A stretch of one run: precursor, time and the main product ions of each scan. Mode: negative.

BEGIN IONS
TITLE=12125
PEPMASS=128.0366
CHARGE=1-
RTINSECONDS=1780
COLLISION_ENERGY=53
128.0369 100
91.9893 19
111.5588 12
62.3073 10
END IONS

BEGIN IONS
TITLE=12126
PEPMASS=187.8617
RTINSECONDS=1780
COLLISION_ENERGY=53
61.9884 100
141.8694 57
159.8805 29
91.9919 8
122.9793 6
126.8910 6
END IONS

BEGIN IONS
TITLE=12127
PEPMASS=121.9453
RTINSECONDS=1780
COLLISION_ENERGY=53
61.9883 100
117.9278 3
END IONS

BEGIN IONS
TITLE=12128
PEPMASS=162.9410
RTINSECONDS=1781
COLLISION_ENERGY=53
61.9883 100
94.9654 3
END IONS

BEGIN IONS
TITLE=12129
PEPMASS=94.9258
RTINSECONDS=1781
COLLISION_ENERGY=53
94.9259 100
91.9931 68
91.9882 49
84.8099 42
75.3922 41
50.3453 35
END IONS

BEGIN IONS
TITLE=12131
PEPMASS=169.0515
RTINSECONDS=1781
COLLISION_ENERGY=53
91.9924 100
162.9935 79
169.0524 75
81.0351 74
END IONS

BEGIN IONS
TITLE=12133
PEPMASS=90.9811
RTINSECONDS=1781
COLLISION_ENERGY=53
50.5022 100
71.3108 91
END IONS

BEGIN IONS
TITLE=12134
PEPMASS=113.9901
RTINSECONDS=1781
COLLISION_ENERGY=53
69.9993 100
68.9959 52
96.8324 44
80.4948 38
56.6619 34
END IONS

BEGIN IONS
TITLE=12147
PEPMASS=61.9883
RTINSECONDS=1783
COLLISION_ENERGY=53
61.9883 100
END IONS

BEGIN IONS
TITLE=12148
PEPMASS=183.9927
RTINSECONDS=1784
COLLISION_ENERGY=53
68.9958 100
69.9992 44
113.9903 17
112.9870 5
180.8700 3
91.0331 3
END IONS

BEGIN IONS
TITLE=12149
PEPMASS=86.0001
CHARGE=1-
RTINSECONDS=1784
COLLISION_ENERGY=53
86.0002 100
72.3505 6
63.3177 6
END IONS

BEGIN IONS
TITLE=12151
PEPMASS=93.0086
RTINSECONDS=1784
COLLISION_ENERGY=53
65.0147 100
93.0104 96
64.0068 38
65.8965 26
66.0098 25
END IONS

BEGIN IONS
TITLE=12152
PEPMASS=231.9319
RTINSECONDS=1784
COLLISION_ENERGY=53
61.9883 100
99.9268 12
133.0103 4
216.2303 4
END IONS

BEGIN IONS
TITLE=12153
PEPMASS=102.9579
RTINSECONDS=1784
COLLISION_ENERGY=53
61.9884 100
91.9910 72
60.6991 42
62.4611 41
50.0091 36
52.6985 32
END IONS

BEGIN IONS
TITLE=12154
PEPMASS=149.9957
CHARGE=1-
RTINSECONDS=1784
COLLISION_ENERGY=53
121.2934 100
94.7251 99
71.9662 96
50.2599 87
64.7794 85
54.9271 83
62.2340 82
69.6456 81
73.6893 77
END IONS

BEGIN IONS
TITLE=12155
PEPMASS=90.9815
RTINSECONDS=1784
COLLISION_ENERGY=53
54.4852 100
55.9513 95
61.1099 87
62.6906 83
58.4653 72
END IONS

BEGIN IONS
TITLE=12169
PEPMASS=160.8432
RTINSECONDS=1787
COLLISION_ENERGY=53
160.8437 100
111.2809 16
55.1031 15
55.6377 15
119.5756 14
141.9263 14
128.9317 13
120.3201 13
51.7876 10
END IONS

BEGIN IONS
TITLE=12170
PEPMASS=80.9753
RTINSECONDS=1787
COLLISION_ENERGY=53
70.4061 100
59.6680 93
72.5481 90
END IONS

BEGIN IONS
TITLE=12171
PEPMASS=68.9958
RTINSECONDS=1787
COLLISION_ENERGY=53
63.7030 100
51.0915 94
END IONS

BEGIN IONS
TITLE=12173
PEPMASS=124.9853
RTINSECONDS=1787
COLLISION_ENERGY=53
61.9884 100
96.9610 4
56.9165 3
END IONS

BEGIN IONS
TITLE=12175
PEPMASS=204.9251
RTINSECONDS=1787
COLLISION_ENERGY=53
61.9884 100
91.9929 7
77.9388 7
157.0205 6
END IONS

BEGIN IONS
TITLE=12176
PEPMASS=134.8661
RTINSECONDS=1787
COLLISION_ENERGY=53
134.8668 100
92.0263 82
65.0147 41
66.0096 14
60.0790 13
129.0336 13
END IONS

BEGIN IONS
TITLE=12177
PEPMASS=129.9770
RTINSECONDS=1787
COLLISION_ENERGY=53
61.9883 100
91.9915 18
83.8149 8
66.3285 7
101.0424 7
60.1148 6
END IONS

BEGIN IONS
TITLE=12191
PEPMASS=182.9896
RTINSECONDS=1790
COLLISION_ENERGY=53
68.9959 100
112.9871 26
END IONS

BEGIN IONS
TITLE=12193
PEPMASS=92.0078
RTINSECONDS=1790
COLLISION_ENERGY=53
81.7427 100
58.9478 99
68.5897 89
63.5373 85
69.0315 83
END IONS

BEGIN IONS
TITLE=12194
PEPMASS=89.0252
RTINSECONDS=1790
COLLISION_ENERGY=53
89.0251 100
82.7373 8
54.8268 7
71.6119 7
83.7302 6
51.7263 6
56.3943 6
59.5388 6
END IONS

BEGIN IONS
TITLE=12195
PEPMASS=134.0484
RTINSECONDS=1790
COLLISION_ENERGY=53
134.0488 100
107.0374 51
90.0104 43
69.9338 37
END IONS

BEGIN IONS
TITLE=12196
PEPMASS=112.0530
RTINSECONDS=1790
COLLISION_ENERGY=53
112.0532 100
63.6236 40
97.1308 40
60.3340 40
69.3631 34
END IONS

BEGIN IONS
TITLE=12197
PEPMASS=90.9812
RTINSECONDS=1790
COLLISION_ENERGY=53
57.2823 100
75.1756 99
69.0625 94
59.3689 92
54.7562 90
76.3351 87
59.5048 83
67.9030 82
END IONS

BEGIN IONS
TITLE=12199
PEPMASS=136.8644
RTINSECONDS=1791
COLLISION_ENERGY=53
136.8646 100
91.9887 72
91.9942 72
93.0355 40
130.9635 37
65.9988 32
63.0791 32
END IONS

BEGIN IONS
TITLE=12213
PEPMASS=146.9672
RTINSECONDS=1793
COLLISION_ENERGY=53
61.9883 100
END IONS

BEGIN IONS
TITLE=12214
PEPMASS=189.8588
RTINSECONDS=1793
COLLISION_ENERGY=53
61.9883 100
143.8669 45
161.8777 41
91.9912 13
END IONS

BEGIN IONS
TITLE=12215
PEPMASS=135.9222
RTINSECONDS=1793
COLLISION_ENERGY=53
61.9883 100
99.0178 8
58.3937 7
88.3424 7
59.3977 6
END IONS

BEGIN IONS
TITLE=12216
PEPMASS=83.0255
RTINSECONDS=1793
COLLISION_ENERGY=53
83.0256 100
67.3760 10
58.0055 10
53.0126 9
END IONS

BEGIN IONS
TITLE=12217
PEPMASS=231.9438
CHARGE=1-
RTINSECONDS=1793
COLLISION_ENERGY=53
61.9884 100
99.9272 10
87.4905 5
138.7991 5
END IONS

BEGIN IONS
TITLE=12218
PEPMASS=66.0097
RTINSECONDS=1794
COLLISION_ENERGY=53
66.0098 100
END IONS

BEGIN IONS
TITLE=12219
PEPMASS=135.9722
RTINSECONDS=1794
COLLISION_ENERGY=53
61.9883 100
91.9928 10
135.9727 8
52.9117 5
END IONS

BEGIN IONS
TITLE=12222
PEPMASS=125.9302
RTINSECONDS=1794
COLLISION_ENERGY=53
125.9304 100
91.9926 95
65.9987 78
63.8221 64
115.6561 63
65.1548 58
65.7875 57
END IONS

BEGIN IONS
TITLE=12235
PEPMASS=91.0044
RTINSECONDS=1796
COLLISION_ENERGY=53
70.9643 100
53.0628 70
54.4900 64
62.9030 62
55.1231 58
53.7522 57
END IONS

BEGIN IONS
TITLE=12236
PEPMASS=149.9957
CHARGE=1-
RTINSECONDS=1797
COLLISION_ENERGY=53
149.9958 100
106.0060 51
91.9937 31
62.0824 17
END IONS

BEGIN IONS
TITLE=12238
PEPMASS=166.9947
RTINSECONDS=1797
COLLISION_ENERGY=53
68.9957 100
91.9910 35
136.1809 22
67.8851 16
END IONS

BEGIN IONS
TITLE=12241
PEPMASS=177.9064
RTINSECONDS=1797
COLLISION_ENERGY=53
61.9883 100
91.9914 37
123.8747 18
88.9122 17
88.8961 14
56.0031 14
END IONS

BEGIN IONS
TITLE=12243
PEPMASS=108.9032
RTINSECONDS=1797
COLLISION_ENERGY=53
96.2564 100
61.6902 90
62.7426 89
63.1147 89
END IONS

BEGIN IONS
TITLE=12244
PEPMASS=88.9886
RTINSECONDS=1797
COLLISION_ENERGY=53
85.5391 100
54.4564 84
51.2515 79
END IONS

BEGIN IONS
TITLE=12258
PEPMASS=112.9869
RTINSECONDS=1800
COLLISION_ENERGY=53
68.9959 100
112.9871 4
END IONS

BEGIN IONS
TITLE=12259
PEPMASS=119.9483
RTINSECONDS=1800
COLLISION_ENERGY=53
61.9883 100
END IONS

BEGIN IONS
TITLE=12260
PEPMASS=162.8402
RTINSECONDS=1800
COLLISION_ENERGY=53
61.9884 100
162.8403 16
91.9901 4
120.0095 4
59.9334 3
END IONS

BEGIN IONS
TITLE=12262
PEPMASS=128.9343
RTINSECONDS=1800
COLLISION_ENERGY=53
84.9437 100
79.6379 17
59.6820 14
54.0595 13
END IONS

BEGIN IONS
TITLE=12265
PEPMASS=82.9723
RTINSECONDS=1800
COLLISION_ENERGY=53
70.3198 100
55.8946 98
79.0103 94
END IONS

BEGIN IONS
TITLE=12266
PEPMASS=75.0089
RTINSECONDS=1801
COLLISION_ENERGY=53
75.0092 100
65.0512 25
58.3370 25
60.0484 24
65.4558 24
52.6224 23
END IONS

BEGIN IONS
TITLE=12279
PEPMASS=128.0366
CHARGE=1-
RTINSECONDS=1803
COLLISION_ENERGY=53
128.0367 100
81.9967 14
77.0351 13
56.9301 10
62.0290 10
67.0777 10
END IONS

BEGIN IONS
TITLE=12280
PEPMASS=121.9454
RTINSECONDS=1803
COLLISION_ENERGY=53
61.9883 100
END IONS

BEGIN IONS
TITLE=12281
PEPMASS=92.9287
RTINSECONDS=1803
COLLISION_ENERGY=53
65.0145 100
92.9290 80
65.9985 45
66.0757 28
64.0070 25
74.9177 23
END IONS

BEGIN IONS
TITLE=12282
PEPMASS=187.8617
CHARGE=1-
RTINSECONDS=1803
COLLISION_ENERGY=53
61.9883 100
141.8701 45
159.8801 25
91.9903 14
75.8761 11
93.9826 10
60.8960 10
53.0204 10
END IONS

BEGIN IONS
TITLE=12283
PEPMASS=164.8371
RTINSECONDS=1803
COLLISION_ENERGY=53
61.9884 100
91.9907 71
65.9984 44
107.0177 40
86.9484 38
END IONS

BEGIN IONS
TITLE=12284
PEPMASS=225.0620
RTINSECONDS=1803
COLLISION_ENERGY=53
167.9612 100
53.9873 94
108.0564 91
122.0436 78
END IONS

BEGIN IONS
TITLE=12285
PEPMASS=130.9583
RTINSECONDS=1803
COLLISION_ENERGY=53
104.1491 100
119.7153 88
84.5972 75
56.8699 70
END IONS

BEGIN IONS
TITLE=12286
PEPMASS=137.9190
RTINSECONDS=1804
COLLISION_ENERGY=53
61.9883 100
65.9985 15
120.1202 14
81.0782 14
END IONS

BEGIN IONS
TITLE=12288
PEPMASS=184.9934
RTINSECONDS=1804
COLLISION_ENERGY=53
68.9960 100
147.9158 16
50.8031 13
END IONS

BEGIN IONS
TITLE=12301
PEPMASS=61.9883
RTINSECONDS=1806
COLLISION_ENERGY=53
61.9884 100
END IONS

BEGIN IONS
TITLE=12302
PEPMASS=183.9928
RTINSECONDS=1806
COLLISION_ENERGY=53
68.9959 100
69.9993 41
113.9902 15
112.9870 11
91.9921 3
END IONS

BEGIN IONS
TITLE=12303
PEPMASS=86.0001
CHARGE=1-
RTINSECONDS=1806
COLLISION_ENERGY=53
86.0001 100
54.8582 5
END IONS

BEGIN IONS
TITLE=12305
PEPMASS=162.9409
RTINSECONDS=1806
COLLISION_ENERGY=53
61.9883 100
END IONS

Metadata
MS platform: Thermo Q Exactive Orbitrap
Run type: pooled QC
Run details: treatment group: Quality Control; chromatography: HILIC; Merck SeQuant ZIC-HILIC (150 x 2.1 mm, 5 µm); sample source: Quality Control; material: Duodenum
Title: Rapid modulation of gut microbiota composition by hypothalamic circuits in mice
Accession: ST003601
